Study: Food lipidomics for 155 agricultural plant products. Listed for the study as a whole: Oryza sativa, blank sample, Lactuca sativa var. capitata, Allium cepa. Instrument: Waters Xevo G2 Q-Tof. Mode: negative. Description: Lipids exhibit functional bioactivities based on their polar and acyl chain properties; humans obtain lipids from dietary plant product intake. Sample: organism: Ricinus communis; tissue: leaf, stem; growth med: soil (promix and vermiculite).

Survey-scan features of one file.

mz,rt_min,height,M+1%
1079.7705,6.94,2.8e2,-
320.7121,6.94,2.6e2,-
673.4736,6.95,5.8e2,-
937.5205,6.95,4.8e2,-
219.8466,6.95,4.0e2,-
187.9424,6.95,3.5e2,-
1449.9798,6.95,7.8e2,-
1363.9761,6.95,3.3e2,-
1396.9922,6.95,2.6e2,-
150.0677,6.95,2.3e2,-
1359.9756,6.96,2.8e2,-
1422.9592,6.97,5.9e2,-
1450.9941,6.97,5.0e2,-
1471.9372,6.97,3.3e2,-
802.5692,6.97,2.1e2,-
672.4673,6.98,7.5e2,-
148.0518,6.98,2.8e2,-
698.4722,6.98,2.1e2,-
1395.9702,6.98,6.4e2,-
159.9763,6.98,4.5e2,-
1397.9626,6.98,2.8e2,-
1446.9334,6.98,7.2e2,-
182.8333,6.98,2.4e2,-
101.9336,6.98,2.2e2,-
121.0413,6.98,2.1e2,-
1407.9884,6.99,4.0e2,-
693.4502,6.99,7.0e2,-
1395.9500,6.99,5.3e2,-
883.6999,6.99,4.8e2,-
699.4998,6.99,4.6e2,-
134.0355,6.99,3.6e2,-
107.0235,6.99,2.2e2,-
479.4810,7.00,4.8e2,-
1422.9821,7.00,4.7e2,80
1450.9728,7.00,6.0e2,-
146.8790,7.00,2.1e2,-
1406.9887,7.01,8.2e2,-
1421.9517,7.01,7.2e2,-
299.2003,7.02,6.0e2,-
134.8933,7.02,3.2e2,-
139.0057,7.02,3.0e2,-
1445.9640,7.02,6.7e2,-
883.7060,7.02,5.7e2,-
693.4368,7.02,4.9e2,-
1470.9636,7.03,6.7e2,-
144.8781,7.03,3.9e2,-
694.4632,7.03,2.6e2,-
123.0567,7.03,2.0e2,-
697.4701,7.03,6.4e2,-
673.4796,7.03,5.6e2,-
199.8028,7.03,4.7e2,-
884.7090,7.03,3.4e2,-
695.4799,7.04,6.8e2,-
322.7128,7.04,6.2e2,-
320.7129,7.04,4.4e2,-
793.6145,7.04,3.8e2,-
616.5340,7.04,2.1e2,-
672.4751,7.05,5.6e2,-
938.5295,7.05,4.0e2,-
693.4683,7.05,3.7e2,-
257.8202,7.05,1.9e2,-
699.4913,7.05,4.1e2,-
1421.9338,7.05,3.5e2,-
1450.9436,7.05,2.9e2,-
940.6532,7.05,2.0e2,-
615.5377,7.06,7.6e2,-
111.0082,7.06,2.4e2,-
937.5518,7.07,6.8e2,-
1027.7664,7.07,3.2e2,-
134.8929,7.07,2.4e2,-
961.7598,7.07,1.9e2,-
221.8457,7.08,3.3e2,-
883.7007,7.08,2.6e2,-
1037.7904,7.08,7.4e2,-
1446.9828,7.08,5.3e2,-
136.0501,7.08,2.3e2,-
915.7296,7.09,2.4e2,-
221.8420,7.09,3.5e2,-
1450.9684,7.09,2.7e2,-
697.4766,7.10,4.7e2,-
121.0439,7.10,3.6e2,-
182.8361,7.10,3.0e2,-
669.4526,7.10,8.6e2,34
134.0336,7.10,3.2e2,-
142.0398,7.10,2.3e2,-
681.5611,7.11,8.2e2,-
1038.7923,7.11,4.8e2,68
199.8081,7.11,4.4e2,-
937.5270,7.11,2.6e2,-
938.5531,7.11,1.9e2,-
574.4544,7.11,6.2e2,-
695.4657,7.12,6.0e2,-
693.4512,7.12,4.5e2,60
794.6155,7.12,3.3e2,-
669.4734,7.12,3.2e2,-
802.5599,7.12,2.6e2,-
134.0367,7.13,2.2e2,-
144.8813,7.13,7.2e2,-
320.7170,7.13,4.5e2,-
1445.9472,7.13,3.1e2,-
299.2011,7.14,7.6e2,-
142.8827,7.14,3.5e2,-
139.0035,7.14,2.8e2,-
160.8425,7.15,4.2e2,-
1471.9293,7.15,3.4e2,-
672.4697,7.16,4.4e2,-
696.4803,7.16,3.7e2,-
319.2290,7.16,3.0e2,-
1423.9552,7.16,5.0e2,-
106.0375,7.16,4.6e2,-
1446.9479,7.16,4.0e2,-
221.8426,7.16,3.2e2,-
324.7166,7.16,2.6e2,-
159.9767,7.16,2.3e2,-
187.9472,7.16,2.2e2,-
669.4502,7.17,7.5e2,56
697.4813,7.17,6.8e2,-
937.5428,7.17,3.2e2,-
142.8849,7.17,5.3e2,-
157.9296,7.17,2.2e2,-
1064.8057,7.18,4.4e2,-
106.0417,7.18,3.0e2,-
670.4565,7.18,2.7e2,-
760.4754,7.18,2.3e2,-
673.4721,7.18,4.2e2,-
1424.9790,7.18,3.6e2,-
257.8229,7.18,2.4e2,-
107.0261,7.18,1.9e2,-
199.8087,7.19,7.1e2,-
938.5350,7.19,3.2e2,-
146.8800,7.19,1.9e2,-
669.4472,7.19,8.8e2,-
219.8458,7.19,6.0e2,-
106.0379,7.20,2.5e2,-
124.0501,7.20,2.4e2,-
1424.0039,7.20,2.3e2,-
139.0075,7.20,3.3e2,-
802.5687,7.20,2.4e2,-
1446.9369,7.20,2.3e2,-
1448.9666,7.21,7.2e2,-
101.9349,7.21,3.5e2,-
162.8383,7.21,6.2e2,-
694.4642,7.21,4.0e2,-
939.5280,7.21,2.2e2,-
853.7286,7.21,2.0e2,-
1447.9807,7.22,7.2e2,-
818.5836,7.22,5.6e2,-
134.0317,7.22,2.3e2,-
519.5161,7.22,2.3e2,-
107.0275,7.22,2.0e2,-
299.2064,7.23,3.9e2,-
197.8049,7.23,8.4e2,-
698.4738,7.25,3.7e2,-
160.8439,7.25,2.3e2,-
1448.9698,7.26,8.2e2,-
199.8037,7.26,4.7e2,-
101.9329,7.26,3.3e2,-
691.4302,7.26,4.5e2,-
1424.9682,7.26,2.8e2,-
134.8954,7.26,2.0e2,-
110.0353,7.27,4.8e2,-
1089.8156,7.27,2.6e2,-
195.8122,7.27,7.6e2,-
320.7156,7.27,3.9e2,-
1452.9794,7.28,3.3e2,-
700.5059,7.28,3.1e2,-
672.4821,7.28,8.6e2,-
144.8813,7.28,5.6e2,-
146.8767,7.29,2.4e2,-
1451.9939,7.29,6.1e2,-
952.5158,7.29,2.3e2,-
106.0395,7.30,2.3e2,-
159.9781,7.30,3.8e2,-
123.0544,7.30,3.4e2,-
187.9388,7.31,2.0e2,-
938.5290,7.31,7.9e2,-
951.5237,7.31,7.0e2,-
693.4449,7.31,4.8e2,-
699.4921,7.31,3.7e2,-
297.8737,7.31,2.1e2,-
696.4691,7.32,4.6e2,-
1066.8467,7.32,3.2e2,-
299.2053,7.32,6.7e2,-
320.7170,7.32,3.6e2,-
219.8460,7.33,6.4e2,-
148.0510,7.33,3.6e2,-
1451.0025,7.33,5.4e2,-
101.9343,7.34,5.3e2,-
674.4931,7.34,2.3e2,-
802.5588,7.34,5.2e2,-
1434.0246,7.34,2.9e2,-
939.5490,7.34,2.8e2,-
134.0378,7.34,2.2e2,-
142.8866,7.35,4.7e2,-
139.0020,7.35,4.4e2,-
699.4917,7.35,5.4e2,-
1065.8320,7.35,2.0e2,-
109.0398,7.36,8.0e2,-
734.4508,7.36,3.7e2,-
199.8029,7.37,6.9e2,-
